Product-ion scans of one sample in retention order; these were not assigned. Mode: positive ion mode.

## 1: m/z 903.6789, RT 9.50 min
strong (>30%): 903.675
medium (5-30%): 226.954 233.195 901.421
weak (<5%): 90.979 124.082 177.119 227.960 247.202 453.091 486.366 496.588 519.358 523.608 586.324 605.390 615.218 703.887 762.708 821.502 851.976 861.476

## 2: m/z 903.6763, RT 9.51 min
strong (>30%): 903.675
medium (5-30%): 226.950 901.576
weak (<5%): 362.917 430.910 433.214 459.321 463.157 467.312 483.330 522.344 545.523 621.315 634.890 661.306 671.400 702.861 714.440 724.422 857.624 900.544 902.026

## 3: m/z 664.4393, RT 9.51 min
strong (>30%): 664.436
medium (5-30%): 152.088 288.923 362.925 470.345 597.417 600.490 661.436 661.967 662.467
weak (<5%): 229.141 242.935 249.109 263.230 273.147 297.273 538.115 545.378 578.248 598.487 623.286 653.959

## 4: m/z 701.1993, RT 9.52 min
strong (>30%): 430.912 565.154 599.173 664.938 701.199
medium (5-30%): 114.027 226.950 484.220 539.141 549.246 571.482 582.152 593.148 628.166 630.174 631.479 637.149 639.149 655.155 664.438 665.956 685.186

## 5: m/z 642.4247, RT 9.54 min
strong (>30%): 642.425
medium (5-30%): 314.281 322.258 539.198 585.219 593.194 625.222 626.223 639.399 639.937 640.452
weak (<5%): 179.143 181.122 271.112 327.229 399.751 449.683 494.181 596.259 597.173 613.211 631.440

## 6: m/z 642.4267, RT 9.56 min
strong (>30%): 642.422
medium (5-30%): 424.337 624.480 625.479 626.230 639.402 639.949 640.480
weak (<5%): 155.037 250.089 275.203 287.198 338.239 342.700 420.281 433.305 459.779 557.448 566.738 594.802 616.379 639.311

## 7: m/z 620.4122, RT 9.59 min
strong (>30%): 620.414
medium (5-30%): 617.939 618.440
weak (<5%): 145.956 183.134 205.122 232.133 263.128 277.125 277.218 278.246 294.275 296.204 298.169 303.100 329.248 402.182 415.335 452.287 477.724 551.273 609.420

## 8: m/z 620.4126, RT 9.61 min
strong (>30%): 620.411
medium (5-30%): 617.934 618.431
weak (<5%): 226.961 298.173 313.115 339.111 388.284 416.881 494.303 551.390 556.787 584.390 604.499 609.415 610.401 617.346 617.382 617.431 618.361 618.466 618.611

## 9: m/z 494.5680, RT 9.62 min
strong (>30%): 494.566
medium (5-30%): 109.069 201.049 208.137 209.085 216.089 226.953 253.142 287.892 288.921 341.082 357.802 373.237 390.413 430.340 453.344 491.371 492.398
weak (<5%): 121.101 370.256 398.372 443.778

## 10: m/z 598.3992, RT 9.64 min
strong (>30%): 598.398
medium (5-30%): 595.921 596.432
weak (<5%): 211.128 258.871 265.197 285.227 314.255 343.161 380.801 462.986 555.320 555.392 562.720 569.168 586.017 587.408 587.923 593.424 594.526 595.381 595.440

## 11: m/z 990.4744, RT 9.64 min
strong (>30%): 990.471
medium (5-30%): 157.098 158.963 215.087 255.135 278.163 297.105 348.981 362.933 387.089 421.216 427.176 435.026 440.272 450.883 539.363 686.542 928.474 946.547 948.443 972.462 988.481

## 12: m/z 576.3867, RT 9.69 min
strong (>30%): 576.382
medium (5-30%): 573.444 573.900 574.399
weak (<5%): 158.964 165.091 166.089 233.130 243.126 257.137 292.226 419.228 439.255 505.269 532.268 539.191 541.374 557.467 565.409 566.390 568.301 573.338

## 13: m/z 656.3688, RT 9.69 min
strong (>30%): 656.368
weak (<5%): 190.060 203.122 235.987 239.109 252.977 260.200 276.830 285.050 376.133 485.203 492.291 529.351 542.467 567.271 600.264 607.483 613.585 615.285 619.435 620.912 628.276

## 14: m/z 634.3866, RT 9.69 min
strong (>30%): 545.251 559.270 560.273 587.263 619.289 634.385
medium (5-30%): 421.234 459.216 473.233 476.224 485.232 486.207 499.212 503.244 504.245 513.228 546.255 549.284 573.248 588.263 598.891 620.295

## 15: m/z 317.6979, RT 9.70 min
strong (>30%): 317.698
medium (5-30%): 95.086 98.964 137.028 138.130 140.052 151.043 166.069 169.104 178.063 178.175 181.090 193.091 199.087 235.135 260.143 263.065 289.183 290.168 300.179 315.658 316.190

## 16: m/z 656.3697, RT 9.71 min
strong (>30%): 656.366
weak (<5%): 161.076 390.305 521.187 526.191 537.226 539.204 540.216 559.253 587.251 599.260 614.243 618.471 620.406 620.922 627.250 637.491 641.275 653.298 653.417 654.425 654.488

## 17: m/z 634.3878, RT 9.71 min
strong (>30%): 559.268 619.290 634.386
medium (5-30%): 226.953 362.922 459.216 473.231 485.239 500.220 503.239 517.219 531.246 544.272 545.253 547.268 549.286 560.273 573.248 587.264 588.263 598.402 620.295

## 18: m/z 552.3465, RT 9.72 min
strong (>30%): 141.168 162.055 166.093 177.119 202.057 214.162 220.946 232.127 253.290 254.146 254.283 261.132 273.107 335.167 395.235 404.896 485.339 498.203 543.377 550.356 550.527 550.633

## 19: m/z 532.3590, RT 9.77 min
strong (>30%): 532.358
medium (5-30%): 521.365 529.384 529.881 530.381
weak (<5%): 133.090 188.101 195.211 221.135 232.126 276.159 318.799 394.251 395.229 403.380 453.816 471.247 521.871 522.374 528.725 529.842 530.002

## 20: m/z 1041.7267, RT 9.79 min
strong (>30%): 1041.727
medium (5-30%): 132.099 164.928 171.108 219.101 301.147 305.119 326.988 329.248 331.255 387.073 399.317 457.162 509.321 532.300 643.514 695.539 731.600 790.374 1024.434 1038.713 1039.697

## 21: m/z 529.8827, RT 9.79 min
strong (>30%): 144.082 210.113 329.241 381.406 382.415 521.367 521.871 527.387 529.876
medium (5-30%): 139.151 187.149 217.114 276.159 278.116 314.066 314.246 329.172 358.269 395.208 436.783 526.396 527.428

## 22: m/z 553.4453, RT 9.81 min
strong (>30%): 551.332 553.444
medium (5-30%): 121.068 178.111 213.124 223.066 243.182 298.155 319.225 341.368 368.210 459.335 479.321 484.169 485.373 488.330 512.997 536.445 550.362 551.265 551.627 551.904

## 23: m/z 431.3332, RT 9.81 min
strong (>30%): 226.950 431.332
medium (5-30%): 145.101 158.964 189.052 192.145 229.156 259.706 305.269 324.294 329.257 333.272 369.337 387.331 389.190 391.229 415.407 417.413 428.339 428.367 429.171 429.223

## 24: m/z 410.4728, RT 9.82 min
strong (>30%): 410.473
medium (5-30%): 128.066 129.070 157.102 184.131 195.072 221.977 278.275 329.248 333.281 337.375 341.232 350.339 355.307 363.133 364.321 367.267 390.369 393.296 393.353 407.357 408.325

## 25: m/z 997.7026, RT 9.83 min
strong (>30%): 997.700
medium (5-30%): 165.128 170.051 216.924 273.121 286.984 307.164 308.145 311.132 420.253 420.302 488.238 495.272 522.329 535.363 608.367 624.236 635.272 713.738 740.309 817.492 937.589

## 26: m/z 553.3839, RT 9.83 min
strong (>30%): 551.329 553.383
medium (5-30%): 124.102 140.146 144.072 214.154 243.170 247.074 265.262 282.314 289.237 360.744 389.363 395.224 403.097 422.835 424.810 505.332 510.315 539.381 550.618 551.386

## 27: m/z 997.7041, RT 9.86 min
strong (>30%): 997.698
medium (5-30%): 95.087 158.987 167.144 219.137 219.172 231.142 273.091 307.129 325.184 481.114 481.206 503.263 529.329 563.083 567.393 686.432 697.194 787.736 994.529 994.584 995.454

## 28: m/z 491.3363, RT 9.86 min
strong (>30%): 488.332 488.832 491.332
medium (5-30%): 134.092 242.294 413.184 414.204 488.418 489.243 489.329 489.470 489.836
weak (<5%): 207.173 311.205 314.130 405.313 411.180 411.333 432.672 449.296 458.261 459.301

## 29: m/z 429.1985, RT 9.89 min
strong (>30%): 321.239 327.290 349.272
medium (5-30%): 113.098 137.130 158.964 226.951 253.214 281.248 322.244 328.293 350.274 351.275 362.927 429.198
weak (<5%): 427.307

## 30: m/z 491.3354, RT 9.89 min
strong (>30%): 488.332 488.832 489.333
medium (5-30%): 489.834 491.338
weak (<5%): 355.253 489.473

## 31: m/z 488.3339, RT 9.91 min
strong (>30%): 488.332
weak (<5%): 145.082 147.115 149.096 151.149 174.133 188.103 199.106 246.149 254.143 301.214 306.888 413.345 451.123 463.224 477.332 477.840 481.254 485.286 486.346 486.410 486.832

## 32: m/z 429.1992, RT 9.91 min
strong (>30%): 321.239 327.289 349.270
medium (5-30%): 127.111 139.116 154.045 155.141 158.963 193.048 195.100 225.214 226.952 231.139 271.231 311.321 328.297 349.323 350.277 393.363 427.303 427.354 429.196

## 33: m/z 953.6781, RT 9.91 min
strong (>30%): 953.673
medium (5-30%): 494.559
weak (<5%): 155.111 226.949 288.158 327.290 350.268 367.133 379.922 459.258 465.231 480.345 485.322 500.017 522.597 667.804 686.358 795.889 816.263 949.707 950.553 950.672

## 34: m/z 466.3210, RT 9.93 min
strong (>30%): 466.318
medium (5-30%): 423.322 424.322
weak (<5%): 179.076 185.105 206.972 262.920 307.194 324.348 329.185 348.218 367.217 409.341 413.296 423.272 441.763 455.323 455.822 463.337 463.838 464.287 464.544

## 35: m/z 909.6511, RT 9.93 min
strong (>30%): 909.647
weak (<5%): 173.137 181.122 223.030 282.163 295.098 317.212 388.848 453.353 455.270 468.202 507.357 513.384 558.435 566.899 567.254 590.388 773.335 774.486 838.875 865.997 905.698

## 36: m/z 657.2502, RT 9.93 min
strong (>30%): 657.246
medium (5-30%): 415.334 498.212 519.195 520.213 522.181 523.297 540.223 551.204 552.198 555.214 557.225 565.200 567.200 569.198 576.185 584.219 593.194 639.239 639.295 641.250 642.235

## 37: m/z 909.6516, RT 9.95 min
strong (>30%): 909.647
medium (5-30%): 226.952 905.698
weak (<5%): 198.868 205.124 256.203 308.906 363.937 379.177 380.216 459.292 473.388 527.376 570.325 592.823 702.864 761.840 769.549 773.845 843.528 905.571 907.659

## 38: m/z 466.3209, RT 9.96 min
strong (>30%): 466.318
medium (5-30%): 168.110 210.116 242.277 423.321 424.338 425.288 455.326 463.335
weak (<5%): 169.017 172.109 181.087 188.098 209.128 265.969 313.156 327.751 329.183 382.159 398.757 424.288 443.304

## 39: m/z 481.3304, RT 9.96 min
strong (>30%): 399.284 481.329
medium (5-30%): 159.120 162.139 194.950 226.186 372.267 377.283 378.329 381.335 417.873 441.331 442.336 447.410 456.358 464.523 478.546 479.251 479.320 479.334 479.404 479.455

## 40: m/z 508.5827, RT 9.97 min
strong (>30%): 508.579
medium (5-30%): 142.940 158.972 169.164 178.988 184.896 256.302 284.303 288.205 292.308 346.783 353.086 367.286 371.160 385.211 413.337 446.292 462.236 468.314 488.475 505.446 506.568

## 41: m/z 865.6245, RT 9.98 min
strong (>30%): 865.622
weak (<5%): 98.061 149.135 176.122 193.085 201.125 209.137 221.121 226.952 234.144 304.224 320.870 320.952 322.337 420.265 507.217 517.361 561.775 584.177 613.547 808.589 861.588

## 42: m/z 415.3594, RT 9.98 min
strong (>30%): 413.267 415.359
medium (5-30%): 95.089 119.088 121.066 133.101 146.122 147.079 149.135 149.183 154.079 157.100 159.119 161.129 197.132 205.161 228.145 252.206 397.346 398.351
weak (<5%): 121.101 301.143

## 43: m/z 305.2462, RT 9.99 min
strong (>30%): 305.247
medium (5-30%): 171.145 203.770 247.131 275.118 291.193 303.120 303.140

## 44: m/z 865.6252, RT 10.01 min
strong (>30%): 865.623
weak (<5%): 163.147 285.883 288.936 400.245 413.273 492.292 493.308 502.214 536.358 539.081 556.824 561.304 623.291 649.704 673.290 682.262 714.855 816.582 817.347 862.563 863.533

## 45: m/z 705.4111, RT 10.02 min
strong (>30%): 702.201 703.196 705.408
medium (5-30%): 226.953 377.087 427.104 484.224 503.239 547.237 558.230 600.168 611.156 612.157 630.168 631.174 632.176 638.143 639.147 684.191 685.187 686.186 701.195

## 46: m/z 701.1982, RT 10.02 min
strong (>30%): 701.197
medium (5-30%): 226.953 475.213 483.214 484.223 485.232 547.235 549.253 563.147 581.151 595.150 609.148 611.152 612.172 628.174 630.167 637.141 639.144 683.193 684.188 685.192 686.185

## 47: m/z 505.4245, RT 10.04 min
strong (>30%): 505.424
medium (5-30%): 160.907 163.075 276.149 278.963 327.712 388.840 389.348 393.138 434.893 462.356 466.340 467.348 468.350 489.338 502.790 503.505
weak (<5%): 205.198 226.031 414.366 437.320 503.400

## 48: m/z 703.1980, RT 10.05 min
strong (>30%): 701.193 703.196
medium (5-30%): 158.963 242.066 362.926 427.113 430.911 547.224 575.145 584.145 595.158 597.124 600.172 601.163 628.163 631.170 637.143 639.144 640.142 683.194 684.188 685.180

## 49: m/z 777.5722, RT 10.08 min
strong (>30%): 777.567
medium (5-30%): 393.298 413.267
weak (<5%): 146.126 158.974 199.086 206.042 226.946 247.167 252.268 265.258 367.130 385.231 403.243 413.191 414.271 474.370 479.359 521.523 773.516 775.551 775.870

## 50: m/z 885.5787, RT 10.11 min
strong (>30%): 413.266 495.301 496.303
medium (5-30%): 414.271 494.565 497.305 885.578
weak (<5%): 495.573

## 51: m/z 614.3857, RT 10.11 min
strong (>30%): 614.383
medium (5-30%): 149.024 169.026 226.954 263.058 265.050 300.999 302.993 316.126 319.010 326.981 344.994 346.986 363.184 373.683 419.242 428.248 460.120 558.317 559.817 569.240 571.234

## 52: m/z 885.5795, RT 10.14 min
strong (>30%): 413.268 495.301 496.305
medium (5-30%): 301.140 414.269 494.566 495.568 497.303 885.584

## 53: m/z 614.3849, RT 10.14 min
strong (>30%): 226.952 614.384
medium (5-30%): 149.030 158.110 235.005 249.040 293.084 301.002 302.995 316.129 319.012 344.994 346.990 364.193 365.675 413.267 428.758 429.750 458.118 558.827 559.309 569.243

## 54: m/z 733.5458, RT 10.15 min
strong (>30%): 733.543
weak (<5%): 150.096 171.012 226.957 243.145 308.889 380.325 392.305 394.259 413.268 414.267 417.206 543.381 556.307 589.900 631.466 714.348 724.677 729.474 731.458 731.505 732.030

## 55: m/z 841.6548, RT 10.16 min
strong (>30%): 413.266 414.265 451.375 452.379
medium (5-30%): 148.060 226.949 275.180 301.139 375.279 415.273 433.184 449.347 453.334 454.341 457.210 566.880 615.415 665.779 682.656 702.861 769.576 839.519

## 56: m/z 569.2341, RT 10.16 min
strong (>30%): 569.231
medium (5-30%): 158.964 413.270 433.248 453.148 461.231 467.163 469.215 481.187 541.238 542.237 556.213
weak (<5%): 194.186 362.925 460.251 482.177 503.250 505.246 533.253 540.195 541.375 551.210

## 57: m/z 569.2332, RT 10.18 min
strong (>30%): 569.229
medium (5-30%): 187.988 214.156 226.951 289.243 294.937 298.323 341.164 362.927 426.179 430.910 461.220 466.828 467.161 468.223 478.249 481.182 482.175 484.173 505.254 536.398 541.236

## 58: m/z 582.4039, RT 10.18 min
strong (>30%): 582.401
medium (5-30%): 148.081 177.119 192.907 205.001 219.174 243.039 243.946 244.241 279.165 304.153 351.151 413.258 442.855 492.551 522.096 522.605 564.465 572.913 580.269 580.599
weak (<5%): 214.153

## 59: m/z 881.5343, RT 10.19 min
strong (>30%): 413.264 489.255 491.250 494.564
medium (5-30%): 158.961 336.936 349.318 359.014 404.127 409.328 414.267 443.360 446.165 490.254 493.448 495.301 495.564 496.304 623.334 685.455 727.025 876.723

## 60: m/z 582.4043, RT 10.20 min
strong (>30%): 582.401
medium (5-30%): 158.968 161.137 174.114 194.120 195.100 226.953 348.211 413.268 423.376 424.375 444.890 447.907 465.343 509.249 566.293 571.929 578.855 579.056 579.528 580.369 580.444

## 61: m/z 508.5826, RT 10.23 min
strong (>30%): 413.266 508.581
medium (5-30%): 116.108 122.060 132.084 169.869 239.202 318.796 322.323 361.308 392.310 413.320 429.400 439.099 439.154 444.118 445.331 471.365 491.427 492.505 506.366 506.429

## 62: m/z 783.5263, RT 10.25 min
strong (>30%): 653.386 783.520
medium (5-30%): 162.101 226.950 240.898 244.180 301.112 319.225 345.362 393.298 394.303 413.269 429.242 469.273 498.297 585.375 654.383 681.417 763.665 779.535 780.512 781.565

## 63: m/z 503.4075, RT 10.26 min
strong (>30%): 503.406
medium (5-30%): 107.966 168.043 184.989 185.083 221.113 229.002 246.152 247.171 252.882 292.121 320.861 329.234 357.821 375.077 394.326 400.316 405.337 419.269 449.417 485.370 500.970

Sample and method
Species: Cyanobacteria
Acquired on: maXis
Preparation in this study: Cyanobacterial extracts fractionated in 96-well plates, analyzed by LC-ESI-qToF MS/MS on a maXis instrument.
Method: LC-ESI-qToF MS/MS, maXis
Project: Cyanobacteria
MassIVE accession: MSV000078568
